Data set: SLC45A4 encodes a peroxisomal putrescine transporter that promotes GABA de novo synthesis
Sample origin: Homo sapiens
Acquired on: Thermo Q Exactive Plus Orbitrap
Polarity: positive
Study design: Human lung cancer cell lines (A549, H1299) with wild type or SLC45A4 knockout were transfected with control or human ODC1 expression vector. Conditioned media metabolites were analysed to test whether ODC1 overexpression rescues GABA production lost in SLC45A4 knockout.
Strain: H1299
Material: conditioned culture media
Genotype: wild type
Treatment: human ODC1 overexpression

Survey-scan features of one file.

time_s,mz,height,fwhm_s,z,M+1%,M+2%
532,114.103,2.7e5,492,-,-,-
534,162.907,3.6e5,109,-,-,-
535,134.045,4.4e5,17,-,-,-
550,128.954,3.2e5,43,-,-,-
565,257.100,3.1e5,163,-,-,-
570,130.050,2.9e5,27,-,-,-
570,147.077,8.0e5,28,1,6,-
573,142.939,1.1e6,12,-,-,-
573,361.222,1.1e6,189,-,-,-
573,183.965,3.2e5,11,-,-,-
574,262.888,6.3e5,9,-,-,-
574,257.933,4.5e5,17,-,-,-
574,332.149,3.2e5,185,-,-,-
574,277.128,2.9e5,214,1,15,-
575,310.201,4.9e5,36,-,-,-
585,230.079,2.7e5,419,-,-,-
594,383.204,1.4e6,343,1,20,-
595,261.110,2.7e5,349,-,-,-
605,241.031,5.7e5,33,-,-,-
624,181.994,3.2e5,349,-,-,-
646,419.276,3.8e5,179,1,24,-
647,182.136,4.3e5,26,-,-,-
648,181.139,3.1e7,26,-,-,-
648,175.119,3.4e6,26,1,7,-
648,180.136,1.4e6,25,-,-,-
650,203.121,9.7e5,31,-,-,-
652,127.098,2.8e5,34,-,-,-
653,135.114,6.4e6,36,-,-,-
653,132.115,2.5e6,35,-,-,-
653,151.109,4.0e5,36,-,-,-
653,134.130,6.3e5,32,-,-,-
653,117.104,6.2e5,23,-,-,-
654,130.098,6.7e5,36,-,-,-
658,74.079,5.8e5,36,-,-,-
667,117.104,4.4e5,6,-,-,-
672,117.104,3.6e5,2,-,-,-
675,139.135,1.3e6,40,-,-,-
675,117.104,3.3e5,2,-,-,-
676,122.109,5.4e5,37,-,-,-
676,138.114,4.9e5,39,-,-,-
677,117.104,3.1e5,15,-,-,-
692,147.113,1.3e6,32,-,-,-
694,130.087,3.8e5,48,-,-,-
699,84.081,2.8e5,52,-,-,-
767,176.140,2.8e5,176,-,-,-
789,88.051,2.2e6,591,-,-,-
789,154.073,8.5e5,631,-,-,-
810,202.084,3.6e5,692,-,-,-
858,162.907,3.2e5,286,-,-,-
935,176.140,3.5e5,23,-,-,-
936,314.181,3.0e5,153,-,-,-
938,165.051,8.5e5,30,1,11,14
938,257.100,4.1e5,332,-,-,-
938,226.129,2.8e5,158,-,-,-
941,209.102,4.4e5,162,1,9,-
941,270.155,3.7e5,158,1,11,-
941,119.090,4.7e5,337,-,-,-
942,139.050,4.0e5,150,-,-,-
943,182.103,3.3e5,132,-,-,-
943,118.087,8.7e6,579,-,-,-
943,106.087,4.3e5,330,-,-,-
943,252.144,3.5e5,143,-,-,-
943,133.097,3.4e5,152,-,-,-
943,122.082,1.9e6,150,1,5,-
944,181.139,2.7e5,53,-,-,-
944,130.061,6.2e5,95,-,-,-
944,343.145,2.8e5,13,-,-,-
945,208.044,3.8e5,39,-,-,-
945,188.128,3.0e5,158,-,-,-
947,142.948,4.5e5,146,-,-,-
947,116.071,4.5e5,138,-,-,-
947,112.051,9.2e5,580,-,-,-
947,144.041,4.7e5,72,-,-,-
948,89.035,1.2e6,38,-,-,-
949,156.077,3.8e5,83,-,-,-
949,186.062,3.7e5,32,-,-,-
950,134.081,4.0e5,94,-,-,-
950,104.071,8.3e5,147,-,-,-
951,87.045,3.2e5,314,-,-,-
960,148.097,2.8e5,162,-,-,-
964,217.107,3.6e5,170,-,-,-
964,166.108,3.6e5,233,-,-,-
964,340.249,2.9e5,161,-,-,-
972,312.254,6.9e5,213,-,-,-
992,156.041,5.6e5,153,-,-,-
993,279.159,1.0e6,319,-,-,-
1006,327.142,4.9e5,134,1,17,-
1006,388.254,4.0e5,368,-,-,-
1008,132.102,3.2e5,346,-,-,-
1016,344.228,6.7e5,356,1,17,-
1016,210.134,2.9e5,359,-,-,-
1018,175.097,2.9e5,339,-,-,-
1020,168.123,1.4e6,610,-,-,-
1020,88.076,5.6e5,363,-,-,-
1021,144.982,5.5e5,184,-,-,-
1021,151.097,2.7e6,716,-,-,-
1024,128.954,4.1e5,81,-,-,-
1045,300.202,9.4e5,623,-,-,-
1056,245.150,3.4e5,71,-,-,-
1066,212.149,7.3e5,716,-,-,-
